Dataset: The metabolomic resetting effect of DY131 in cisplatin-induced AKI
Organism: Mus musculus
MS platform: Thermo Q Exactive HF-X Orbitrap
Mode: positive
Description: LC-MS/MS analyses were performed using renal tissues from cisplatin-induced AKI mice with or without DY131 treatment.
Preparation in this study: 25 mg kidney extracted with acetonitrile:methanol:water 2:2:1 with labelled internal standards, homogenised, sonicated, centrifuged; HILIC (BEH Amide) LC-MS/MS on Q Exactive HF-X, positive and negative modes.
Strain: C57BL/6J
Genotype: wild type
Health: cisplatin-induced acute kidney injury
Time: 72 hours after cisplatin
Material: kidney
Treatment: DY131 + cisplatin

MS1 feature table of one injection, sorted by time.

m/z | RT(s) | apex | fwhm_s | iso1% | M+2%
256.1 | 371 | 1.7e5 | 8 | - | -
356.9 | 373 | 3.0e5 | 4 | - | -
340.9 | 374 | 2.7e5 | 4 | - | -
380.9 | 374 | 1.9e5 | 3 | - | -
261.1 | 376 | 3.6e5 | 4 | - | -
140.0 | 376 | 3.2e5 | 3 | - | -
161.5 | 376 | 2.7e5 | 4 | - | -
192.1 | 377 | 1.5e5 | 7 | - | -
230.1 | 377 | 9.5e4 | 4 | - | -
236.1 | 377 | 4.5e4 | 4 | - | -
245.1 | 378 | 2.0e5 | 5 | - | -
160.1 | 378 | 1.1e5 | 7 | - | -
322.1 | 378 | 6.1e4 | 10 | - | -
227.1 | 378 | 4.3e4 | 4 | - | -
87.1 | 379 | 1.9e5 | 7 | - | -
241.1 | 379 | 8.4e4 | 6 | - | -
74.1 | 379 | 7.0e4 | 15 | - | -
139.1 | 379 | 5.4e4 | 22 | - | -
108.1 | 380 | 1.5e5 | 9 | - | -
98.1 | 380 | 5.5e4 | 28 | - | -
175.1 | 381 | 3.1e5 | 7 | - | -
141.1 | 381 | 1.9e5 | 18 | - | -
165.0 | 381 | 1.9e5 | 8 | - | -
127.1 | 381 | 1.5e5 | 26 | - | -
237.2 | 381 | 6.0e4 | 8 | - | -
187.1 | 381 | 4.5e4 | 11 | - | -
419.3 | 381 | 4.0e4 | 10 | - | -
109.1 | 381 | 3.4e4 | 16 | - | -
234.1 | 381 | 3.0e4 | 9 | - | -
218.1 | 381 | 2.8e4 | 7 | - | -
83.1 | 382 | 2.9e5 | 27 | - | -
226.2 | 382 | 8.0e4 | 15 | - | -
208.2 | 383 | 2.6e5 | 18 | - | -
332.2 | 383 | 1.2e5 | 4 | - | -
197.1 | 383 | 1.1e5 | 8 | - | -
267.1 | 383 | 8.7e4 | 5 | - | -
216.1 | 383 | 5.8e4 | 7 | - | -
288.3 | 383 | 5.7e4 | 7 | - | -
168.1 | 383 | 5.2e4 | 6 | - | -
115.1 | 383 | 4.4e4 | 19 | - | -
289.1 | 383 | 3.9e4 | 5 | - | -
199.1 | 384 | 3.8e5 | 6 | 5 | 4
243.1 | 384 | 2.1e5 | 7 | - | -
367.1 | 384 | 1.6e5 | 5 | 15 | -
190.1 | 384 | 1.5e5 | 6 | - | -
213.1 | 384 | 1.3e5 | 14 | - | -
143.1 | 384 | 5.8e4 | 8 | - | -
336.0 | 384 | 5.5e4 | 4 | - | -
139.0 | 384 | 5.4e4 | 13 | - | -
227.1 | 384 | 4.1e4 | 8 | - | -
386.1 | 384 | 3.3e4 | 13 | - | -
307.0 | 384 | 2.8e4 | 12 | - | -
244.1 | 385 | 3.8e5 | 4 | - | -
176.1 | 385 | 3.6e5 | 7 | - | -
256.1 | 385 | 3.4e5 | 7 | - | -
156.1 | 385 | 1.7e5 | 8 | - | -
278.1 | 385 | 1.3e5 | 5 | - | -
294.0 | 385 | 4.8e4 | 7 | - | -
430.2 | 385 | 4.8e4 | 9 | - | -
221.0 | 385 | 1.8e4 | 9 | - | -
375.1 | 386 | 6.6e4 | 19 | - | -
409.1 | 386 | 5.6e4 | 4 | - | -
225.2 | 386 | 4.3e4 | 4 | - | -
236.1 | 386 | 3.3e4 | 11 | - | -
291.1 | 386 | 2.8e4 | 8 | - | -
179.1 | 386 | 1.6e4 | 11 | - | -
246.1 | 387 | 3.1e5 | 8 | - | -
168.1 | 387 | 1.4e5 | 7 | - | -
365.1 | 387 | 3.8e4 | 5 | - | -
72.0 | 387 | 3.8e4 | 6 | - | -
304.1 | 387 | 2.3e4 | 8 | - | -
165.0 | 388 | 2.1e5 | 5 | - | -
288.2 | 388 | 1.6e5 | 4 | - | -
446.1 | 388 | 2.6e4 | 10 | - | -
297.1 | 388 | 2.4e4 | 6 | - | -
142.1 | 388 | 2.1e4 | 9 | - | -
279.1 | 389 | 2.2e5 | 4 | - | -
150.0 | 389 | 1.0e5 | 8 | - | -
204.0 | 389 | 7.1e4 | 3 | - | -
237.2 | 389 | 5.7e4 | 10 | - | -
113.1 | 389 | 5.3e4 | 27 | - | -
281.1 | 389 | 3.1e4 | 8 | - | -
384.1 | 389 | 2.4e4 | 7 | - | -
195.1 | 389 | 1.9e4 | 7 | - | -
406.1 | 390 | 3.7e5 | 5 | 12 | -
260.1 | 390 | 3.3e5 | 5 | - | -
422.1 | 390 | 1.4e5 | 5 | - | -
188.0 | 390 | 1.0e5 | 6 | - | -
362.2 | 390 | 9.0e4 | 5 | - | -
157.1 | 390 | 8.2e4 | 13 | - | -
158.1 | 390 | 7.9e4 | 5 | - | -
275.1 | 390 | 6.2e4 | 3 | - | -
178.1 | 390 | 5.8e4 | 10 | - | -
252.2 | 390 | 2.9e4 | 4 | - | -
183.1 | 390 | 1.6e4 | 13 | - | -
284.1 | 391 | 1.4e5 | 5 | - | -
160.1 | 391 | 1.3e5 | 6 | - | -
214.0 | 391 | 7.0e4 | 6 | - | -
204.1 | 391 | 6.0e4 | 7 | - | -
536.2 | 391 | 1.9e4 | 9 | - | -
344.1 | 391 | 1.6e4 | 7 | - | -
318.2 | 392 | 3.6e5 | 5 | 16 | -
206.1 | 392 | 1.3e5 | 9 | - | -
274.1 | 392 | 7.9e4 | 5 | - | -
282.1 | 392 | 3.5e4 | 7 | - | -
112.1 | 394 | 2.4e5 | 18 | - | -
360.2 | 394 | 8.5e4 | 12 | - | -
182.0 | 394 | 4.9e4 | 20 | - | -
359.1 | 394 | 2.1e5 | 8 | - | -
216.1 | 394 | 1.5e5 | 4 | - | -
207.0 | 394 | 1.3e5 | 6 | - | -
92.1 | 394 | 1.1e5 | 3 | - | -
95.1 | 394 | 1.1e5 | 15 | - | -
353.1 | 394 | 5.9e4 | 6 | - | -
337.1 | 394 | 4.5e4 | 8 | - | -
151.0 | 395 | 2.9e5 | 6 | - | -
208.2 | 395 | 2.7e5 | 10 | - | -
214.1 | 395 | 1.9e5 | 8 | - | -
152.0 | 395 | 1.5e5 | 7 | - | -
187.0 | 395 | 1.2e5 | 8 | - | -
203.1 | 395 | 1.2e5 | 9 | - | -
315.1 | 395 | 1.1e5 | 5 | - | -
331.1 | 395 | 9.8e4 | 6 | - | -
527.1 | 395 | 9.7e4 | 4 | - | -
193.0 | 395 | 5.7e4 | 10 | - | -
267.1 | 395 | 3.9e4 | 6 | - | -
236.1 | 396 | 3.3e5 | 5 | 20 | -
145.1 | 396 | 8.8e4 | 5 | - | -
80.3 | 396 | 2.0e4 | 8 | - | -
243.0 | 397 | 1.5e5 | 4 | - | -
140.1 | 397 | 6.5e4 | 21 | - | -
180.1 | 397 | 4.1e4 | 7 | - | -
270.1 | 398 | 1.6e5 | 7 | - | -
88.0 | 398 | 1.3e5 | 12 | - | -
213.1 | 399 | 1.6e5 | 13 | - | -
269.1 | 399 | 4.7e4 | 5 | - | -
247.1 | 400 | 2.8e5 | 5 | - | -
177.0 | 400 | 1.8e5 | 6 | - | -
155.0 | 400 | 1.7e5 | 6 | - | -
252.2 | 400 | 4.0e4 | 4 | - | -
288.2 | 401 | 6.9e4 | 11 | - | -
194.2 | 401 | 5.5e4 | 25 | - | -
302.2 | 402 | 3.1e5 | 4 | - | -
128.1 | 402 | 2.5e5 | 29 | - | -
97.1 | 402 | 1.5e5 | 30 | - | -
153.1 | 402 | 9.3e4 | 26 | - | -
245.1 | 403 | 1.3e5 | 3 | - | -
190.1 | 404 | 3.6e5 | 4 | - | -
86.1 | 406 | 2.7e5 | 6 | - | -
99.0 | 407 | 3.9e5 | 5 | - | -
140.0 | 407 | 2.1e5 | 6 | - | -
79.9 | 407 | 8.6e4 | 5 | - | -
225.2 | 409 | 1.5e5 | 5 | - | -
385.1 | 410 | 2.8e5 | 13 | 19 | -
314.2 | 410 | 1.0e5 | 4 | - | -
288.1 | 411 | 3.9e5 | 4 | - | -
155.0 | 411 | 2.8e5 | 3 | - | -
88.0 | 411 | 1.9e5 | 4 | - | -
416.2 | 411 | 1.5e5 | 4 | - | -
365.1 | 411 | 1.4e5 | 3 | - | -
91.1 | 412 | 1.7e5 | 9 | - | -
275.1 | 413 | 3.7e5 | 4 | - | -
213.1 | 413 | 2.8e5 | 17 | 24 | -
113.1 | 413 | 1.4e5 | 9 | - | -
318.2 | 413 | 6.6e4 | 6 | - | -
115.1 | 413 | 4.7e4 | 6 | - | -
231.1 | 413 | 3.5e4 | 6 | - | -
361.2 | 414 | 2.5e5 | 4 | - | -
254.0 | 414 | 2.3e5 | 5 | - | -
109.1 | 414 | 2.3e5 | 42 | - | -
173.0 | 414 | 1.8e5 | 5 | - | -
305.2 | 414 | 1.4e5 | 6 | - | -
492.1 | 414 | 8.4e4 | 4 | - | -
108.0 | 414 | 5.5e4 | 6 | - | -
269.0 | 415 | 1.0e5 | 7 | - | -
453.1 | 415 | 9.9e4 | 4 | - | -
81.0 | 415 | 3.3e4 | 5 | - | -
326.1 | 416 | 1.9e5 | 5 | - | -
201.0 | 416 | 1.7e5 | 6 | - | -
225.2 | 416 | 1.6e5 | 35 | - | -
101.1 | 416 | 1.3e5 | 9 | - | -
196.1 | 416 | 5.3e4 | 6 | - | -
288.1 | 417 | 3.3e5 | 4 | - | -
97.1 | 417 | 2.0e5 | 10 | - | -
243.1 | 417 | 8.5e4 | 6 | - | -
348.1 | 417 | 1.7e5 | 5 | - | -
369.2 | 417 | 4.3e4 | 8 | - | -
333.1 | 418 | 3.1e5 | 5 | - | -
192.0 | 418 | 2.6e5 | 7 | - | -
256.1 | 418 | 1.8e5 | 9 | - | -
89.1 | 418 | 1.5e5 | 5 | - | -
189.1 | 418 | 1.4e5 | 5 | - | -
107.1 | 418 | 8.2e4 | 6 | - | -
808.1 | 419 | 2.3e5 | 3 | - | -
203.1 | 419 | 9.9e4 | 4 | - | -
239.1 | 419 | 7.3e4 | 6 | - | -
209.1 | 419 | 4.6e4 | 18 | - | -
381.1 | 420 | 9.3e4 | 5 | - | -
286.1 | 420 | 7.9e4 | 8 | - | -
365.1 | 421 | 1.4e5 | 6 | - | -
388.2 | 422 | 1.6e5 | 4 | - | -
405.2 | 422 | 1.1e5 | 3 | - | -
288.2 | 422 | 7.5e4 | 13 | - | -
127.1 | 422 | 6.9e4 | 37 | - | -
139.1 | 422 | 6.7e4 | 16 | - | -
304.2 | 423 | 3.8e5 | 5 | 14 | 8
473.2 | 423 | 1.3e5 | 4 | - | -
152.1 | 423 | 6.6e4 | 4 | - | -
210.1 | 423 | 2.1e4 | 8 | - | -
233.1 | 424 | 3.1e5 | 5 | - | -
83.1 | 424 | 2.7e5 | 42 | - | -
343.2 | 424 | 9.3e4 | 9 | - | -
194.1 | 424 | 6.4e4 | 17 | - | -
235.1 | 424 | 4.2e4 | 8 | - | -
375.1 | 424 | 3.7e4 | 7 | - | -
165.0 | 425 | 1.7e5 | 42 | - | -
181.2 | 425 | 3.1e4 | 40 | - | -
615.3 | 426 | 1.5e5 | 4 | 26 | -
93.0 | 426 | 6.6e4 | 28 | - | -
88.0 | 427 | 3.1e5 | 5 | - | -
208.2 | 427 | 2.8e5 | 33 | 16 | -
229.1 | 427 | 2.8e5 | 23 | - | -
141.1 | 427 | 1.8e5 | 140 | - | -
269.1 | 427 | 1.4e5 | 4 | 13 | -
303.1 | 427 | 1.4e5 | 6 | - | -
95.1 | 427 | 1.4e5 | 39 | - | -
302.2 | 427 | 9.4e4 | 20 | - | -
194.1 | 427 | 7.5e4 | 7 | - | -
256.3 | 427 | 6.0e4 | 29 | - | -
166.1 | 427 | 5.6e4 | 18 | - | -
427.1 | 427 | 5.2e4 | 5 | - | -
155.1 | 427 | 4.9e4 | 32 | - | -
430.2 | 427 | 3.8e4 | 4 | - | -
238.2 | 427 | 3.2e4 | 4 | - | -
441.2 | 427 | 2.9e4 | 6 | - | -
260.2 | 428 | 3.7e5 | 6 | - | -
161.1 | 428 | 9.1e4 | 8 | - | -
108.1 | 428 | 8.7e4 | 53 | - | -
153.1 | 428 | 8.5e4 | 42 | - | -
190.1 | 428 | 7.4e4 | 5 | - | -
140.1 | 428 | 6.0e4 | 7 | - | -
419.3 | 428 | 2.8e4 | 33 | - | -
432.2 | 428 | 2.7e4 | 4 | - | -
361.2 | 429 | 1.9e5 | 4 | - | -
288.2 | 429 | 9.7e4 | 7 | - | -
401.2 | 429 | 4.2e4 | 10 | - | -
228.0 | 429 | 2.9e4 | 11 | - | -
383.1 | 429 | 2.0e4 | 6 | - | -
384.1 | 429 | 3.8e5 | 4 | - | -
264.1 | 429 | 2.5e5 | 5 | - | -
256.1 | 429 | 2.2e5 | 7 | - | -
184.1 | 429 | 2.1e5 | 5 | - | -
252.1 | 429 | 1.8e5 | 5 | - | -
347.2 | 429 | 1.2e5 | 3 | - | -
457.1 | 429 | 7.5e4 | 6 | - | -
245.1 | 429 | 5.0e4 | 8 | - | -
299.1 | 430 | 3.6e5 | 5 | 12 | -
172.1 | 430 | 2.0e5 | 5 | - | -
98.1 | 430 | 1.7e5 | 5 | - | -
236.1 | 430 | 4.3e4 | 4 | - | -
203.1 | 430 | 2.5e4 | 12 | - | -
151.1 | 430 | 2.0e4 | 16 | - | -
268.1 | 430 | 1.7e4 | 8 | - | -
284.2 | 431 | 1.1e5 | 19 | - | -
185.1 | 431 | 5.7e4 | 6 | - | -
618.1 | 431 | 3.3e4 | 4 | - | -
322.2 | 431 | 2.7e4 | 5 | - | -
470.0 | 432 | 3.9e5 | 4 | - | -
319.1 | 432 | 2.2e5 | 4 | - | -
129.1 | 432 | 8.7e4 | 64 | - | -
212.2 | 432 | 4.0e4 | 13 | - | -
167.1 | 432 | 3.1e4 | 22 | - | -
340.2 | 432 | 2.5e4 | 6 | - | -
179.1 | 432 | 1.8e4 | 7 | - | -
288.2 | 433 | 8.5e4 | 6 | - | -
266.1 | 433 | 7.0e4 | 6 | - | -
236.1 | 433 | 4.0e4 | 9 | - | -
115.1 | 433 | 3.9e4 | 37 | - | -
381.2 | 433 | 3.2e4 | 14 | - | -
328.2 | 433 | 2.8e4 | 13 | - | -
246.0 | 434 | 1.3e5 | 6 | - | -
273.0 | 434 | 3.0e4 | 7 | - | -
483.2 | 434 | 2.4e4 | 6 | - | -
333.1 | 434 | 2.0e4 | 7 | - | -
783.2 | 435 | 2.3e4 | 5 | - | -
270.1 | 435 | 1.8e4 | 28 | - | -
179.1 | 435 | 1.7e4 | 10 | - | -
194.2 | 436 | 8.3e4 | 7 | - | -
191.1 | 436 | 5.7e4 | 4 | - | -
316.1 | 436 | 3.8e4 | 6 | - | -
285.1 | 437 | 1.9e5 | 6 | - | -
164.1 | 437 | 1.3e5 | 17 | - | -
388.2 | 437 | 1.3e5 | 4 | 15 | -
310.2 | 437 | 1.0e5 | 23 | - | -
106.1 | 437 | 5.8e4 | 29 | - | -
428.0 | 437 | 5.1e4 | 4 | - | -
139.1 | 437 | 4.6e4 | 12 | - | -
289.2 | 437 | 3.5e4 | 18 | - | -
218.1 | 437 | 3.5e4 | 23 | - | -
367.2 | 437 | 3.2e4 | 10 | - | -
238.2 | 437 | 2.4e4 | 9 | - | -
344.1 | 438 | 3.1e5 | 4 | - | -
169.1 | 438 | 3.1e5 | 73 | - | -
286.1 | 438 | 2.3e5 | 8 | - | -
459.2 | 438 | 7.7e4 | 4 | - | -
363.2 | 438 | 5.9e4 | 3 | - | -
298.1 | 438 | 4.9e4 | 6 | - | -
839.1 | 438 | 4.5e4 | 11 | 37 | -
402.2 | 438 | 3.0e4 | 7 | - | -
249.1 | 439 | 2.9e5 | 6 | - | -
276.1 | 439 | 1.1e5 | 6 | - | -
411.2 | 439 | 4.4e4 | 11 | - | -
291.1 | 439 | 3.1e4 | 3 | - | -
145.1 | 439 | 2.8e4 | 11 | - | -
300.2 | 439 | 2.3e4 | 11 | - | -
340.2 | 439 | 2.3e4 | 10 | - | -
260.1 | 440 | 3.9e4 | 9 | - | -
227.1 | 441 | 3.2e5 | 7 | - | -
309.1 | 441 | 1.3e5 | 6 | - | -
204.1 | 441 | 7.9e4 | 7 | - | -
331.1 | 441 | 6.8e4 | 6 | - | -
305.1 | 441 | 5.1e4 | 8 | - | -
139.1 | 441 | 4.6e4 | 10 | - | -
271.1 | 441 | 3.7e4 | 18 | - | -
233.1 | 441 | 3.0e4 | 6 | - | -
411.7 | 441 | 2.0e4 | 13 | - | -
119.1 | 441 | 1.7e4 | 9 | - | -
373.1 | 442 | 5.0e4 | 6 | - | -
221.1 | 442 | 4.0e4 | 6 | - | -
323.2 | 442 | 2.9e4 | 10 | - | -
536.2 | 442 | 2.1e4 | 7 | - | -
385.1 | 442 | 1.5e4 | 9 | - | -
188.1 | 443 | 3.6e5 | 5 | - | -
142.0 | 443 | 2.0e5 | 5 | - | -
310.2 | 443 | 1.3e5 | 6 | - | -
395.1 | 443 | 8.7e4 | 5 | - | -
284.2 | 443 | 7.2e4 | 8 | - | -
215.0 | 443 | 4.1e4 | 9 | - | -
552.2 | 443 | 2.5e4 | 4 | - | -
289.2 | 443 | 1.9e4 | 10 | - | -
276.1 | 444 | 3.0e5 | 6 | - | -
575.1 | 444 | 5.2e4 | 5 | - | -
131.1 | 444 | 4.4e4 | 5 | - | -
303.1 | 444 | 4.4e4 | 7 | - | -
291.2 | 444 | 4.0e4 | 9 | - | -
365.2 | 444 | 1.4e5 | 9 | - | -
582.1 | 444 | 9.5e4 | 4 | - | -
191.1 | 444 | 9.3e4 | 4 | - | -
361.2 | 444 | 8.7e4 | 5 | - | -
295.1 | 444 | 2.4e4 | 6 | - | -
275.1 | 445 | 2.5e5 | 4 | - | -
810.1 | 445 | 9.8e4 | 4 | - | -
470.1 | 445 | 7.6e4 | 5 | - | -
359.1 | 445 | 4.3e4 | 17 | - | -
381.1 | 445 | 3.7e4 | 4 | - | -
157.1 | 446 | 3.1e5 | 11 | - | -
182.1 | 446 | 1.9e5 | 10 | 10 | -
500.1 | 446 | 5.7e4 | 8 | - | -
397.2 | 446 | 4.9e4 | 10 | - | -
74.1 | 446 | 4.3e4 | 38 | - | -
447.1 | 446 | 3.6e4 | 10 | - | -
198.1 | 446 | 3.3e4 | 8 | - | -
325.2 | 446 | 1.6e4 | 10 | - | -
348.1 | 447 | 3.5e5 | 3 | - | -
562.1 | 447 | 1.8e5 | 5 | - | -
285.1 | 447 | 1.7e5 | 5 | - | -
327.1 | 447 | 8.5e4 | 4 | - | -
140.1 | 447 | 6.0e4 | 10 | - | -
289.2 | 447 | 5.4e4 | 4 | - | -
244.1 | 447 | 4.0e4 | 7 | - | -
530.1 | 447 | 3.5e4 | 11 | - | -
227.2 | 447 | 3.3e4 | 28 | - | -
169.5 | 447 | 2.5e4 | 9 | - | -
151.1 | 447 | 2.2e4 | 49 | - | -
536.2 | 447 | 2.0e4 | 15 | - | -
389.2 | 448 | 2.1e5 | 4 | - | -
360.1 | 448 | 1.9e5 | 4 | - | -
284.2 | 449 | 7.1e4 | 9 | - | -
209.2 | 449 | 4.1e4 | 6 | - | -
467.0 | 449 | 3.1e4 | 7 | - | -
391.1 | 449 | 2.7e4 | 10 | - | -
351.2 | 450 | 3.1e5 | 6 | - | -
143.1 | 450 | 2.9e5 | 27 | - | -
255.1 | 450 | 2.0e5 | 5 | - | -
426.0 | 450 | 2.0e5 | 5 | - | -
282.1 | 450 | 1.7e5 | 5 | - | -
370.1 | 450 | 1.7e5 | 5 | - | -
264.0 | 450 | 1.7e5 | 5 | - | -
412.1 | 450 | 1.2e5 | 4 | - | -
468.1 | 450 | 1.0e5 | 5 | - | -
380.1 | 450 | 5.8e4 | 4 | - | -
161.0 | 450 | 3.6e4 | 9 | - | -
269.1 | 450 | 3.3e4 | 7 | - | -
203.1 | 450 | 2.4e4 | 10 | - | -
234.0 | 450 | 2.0e4 | 16 | - | -
300.2 | 450 | 1.8e4 | 5 | - | -
485.1 | 450 | 1.4e4 | 5 | - | -
225.2 | 451 | 1.1e5 | 26 | - | -
191.1 | 451 | 1.1e5 | 6 | - | -
317.2 | 451 | 5.7e4 | 4 | - | -
